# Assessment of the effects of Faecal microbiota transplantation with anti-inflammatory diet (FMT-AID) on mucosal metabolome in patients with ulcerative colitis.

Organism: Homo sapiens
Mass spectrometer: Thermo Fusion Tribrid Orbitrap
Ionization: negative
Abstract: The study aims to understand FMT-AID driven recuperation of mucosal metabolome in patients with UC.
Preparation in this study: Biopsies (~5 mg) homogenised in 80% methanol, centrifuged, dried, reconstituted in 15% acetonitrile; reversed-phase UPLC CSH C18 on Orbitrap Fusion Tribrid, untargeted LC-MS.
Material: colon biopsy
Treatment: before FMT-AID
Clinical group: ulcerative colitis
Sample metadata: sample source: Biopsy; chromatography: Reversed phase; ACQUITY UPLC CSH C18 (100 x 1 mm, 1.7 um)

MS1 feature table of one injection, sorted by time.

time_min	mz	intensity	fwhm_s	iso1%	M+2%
11.36	524.3365	9.8e4	7	-	-
11.36	172.9913	8.6e4	68	-	-
11.36	353.2010	6.6e4	135	-	-
11.36	570.4861	6.5e4	21	28	-
11.36	100.9349	6.3e4	21	-	-
11.36	870.7936	6.2e4	7	-	-
11.36	309.2802	6.2e4	12	-	-
11.36	546.4668	5.2e4	27	-	-
11.36	543.4671	4.9e4	21	34	31
11.36	110.9757	4.7e4	66	-	-
11.36	642.4421	4.1e4	27	62	-
11.36	596.5272	4.0e4	21	-	-
11.36	424.2766	3.6e4	12	-	-
11.36	347.2597	3.2e4	21	-	-
11.36	439.2529	2.2e4	11	-	-
11.36	415.2262	1.8e4	43	-	-
11.36	387.1149	1.5e4	31	-	-
11.39	344.2810	1.1e5	7	-	-
11.39	639.4420	7.8e4	21	52	-
11.39	409.2058	7.5e4	11	-	-
11.39	117.9360	5.8e4	29	-	-
11.39	355.1588	5.8e4	21	-	-
11.39	668.4782	4.0e4	23	39	-
11.39	397.2273	3.8e4	63	-	-
11.39	130.9465	3.1e4	17	-	-
11.39	134.9217	2.5e4	82	-	-
11.39	624.5411	2.3e4	19	-	-
11.39	74.4970	2.3e4	14	-	-
11.39	269.1315	2.2e4	75	-	-
11.39	441.2536	1.9e4	61	-	-
11.39	436.2551	1.5e4	9	-	-
11.39	97.9312	1.3e4	9	-	-
11.42	128.9496	2.2e5	28	-	-
11.42	359.0350	1.0e5	65	20	-
11.42	102.9319	9.7e4	68	-	-
11.42	309.1751	9.4e4	121	19	-
11.42	309.1535	8.8e4	140	-	-
11.42	536.2094	7.8e4	5	-	-
11.42	486.3000	6.9e4	7	-	-
11.42	554.3470	5.9e4	7	-	-
11.42	182.0458	3.1e4	62	-	-
11.42	426.2270	3.0e4	77	-	-
11.42	489.2866	2.5e4	34	-	-
11.42	183.0117	2.3e4	119	-	-
11.42	511.3045	2.0e4	24	-	-
11.42	193.0869	1.4e4	27	-	-
11.45	516.3467	2.5e5	9	27	-
11.45	417.3341	2.3e5	9	21	-
11.45	409.2731	1.6e5	7	-	-
11.45	227.2017	1.4e5	7	-	-
11.45	427.1800	6.7e4	11	-	-
11.45	283.1377	5.6e4	136	-	-
11.45	311.1591	4.9e4	33	-	-
11.45	295.1893	4.8e4	5	-	-
11.45	375.1329	4.4e4	7	-	-
11.45	257.2277	4.3e4	7	-	-
11.45	297.1453	4.0e4	24	-	-
11.45	295.1378	3.3e4	134	-	-
11.45	449.1501	3.0e4	28	-	-
11.45	263.1655	2.9e4	26	-	-
11.45	666.5152	2.3e4	7	-	-
11.45	353.2158	1.6e4	12	-	-
11.45	442.1909	1.3e4	19	-	-
11.48	311.1584	5.9e4	41	-	-
11.48	750.5306	5.4e4	31	45	-
11.48	623.5378	5.0e4	23	-	-
11.48	297.1434	4.0e4	26	-	-
11.48	392.2085	3.8e4	64	-	-
11.48	112.0516	3.6e4	147	-	-
11.48	506.3262	2.9e4	16	-	-
11.48	449.3127	2.4e4	9	-	-
11.48	408.2163	2.4e4	68	-	-
11.48	425.1485	2.0e4	7	-	-
11.48	250.1451	1.9e4	7	-	-
11.48	291.1644	1.7e4	77	-	-
11.48	473.2836	1.6e4	28	-	-
11.51	299.1492	2.4e5	142	-	-
11.51	526.3523	1.8e5	7	28	-
11.51	738.5095	1.7e5	24	38	9
11.51	377.1431	1.6e5	7	-	-
11.51	789.2260	1.3e5	14	37	-
11.51	395.2420	8.2e4	11	-	-
11.51	375.2758	7.6e4	7	-	-
11.51	345.2051	6.1e4	7	-	-
11.51	339.2154	5.6e4	9	-	-
11.51	703.2797	4.2e4	16	46	-
11.51	354.1509	4.0e4	11	-	-
11.51	319.2644	3.9e4	9	-	-
11.51	554.3266	3.6e4	7	-	-
11.51	720.2697	3.4e4	14	-	-
11.51	628.5536	3.4e4	17	49	-
11.51	359.2960	2.1e4	7	-	-
11.51	652.5146	2.0e4	24	-	-
11.51	777.5499	1.9e4	41	-	-
11.51	129.0192	1.7e4	24	-	-
11.54	762.5749	1.4e5	21	47	13
11.54	714.5093	1.0e5	24	46	-
11.54	553.4958	1.0e5	23	33	-
11.54	514.2760	5.6e4	17	-	-
11.54	850.5621	5.2e4	27	47	-
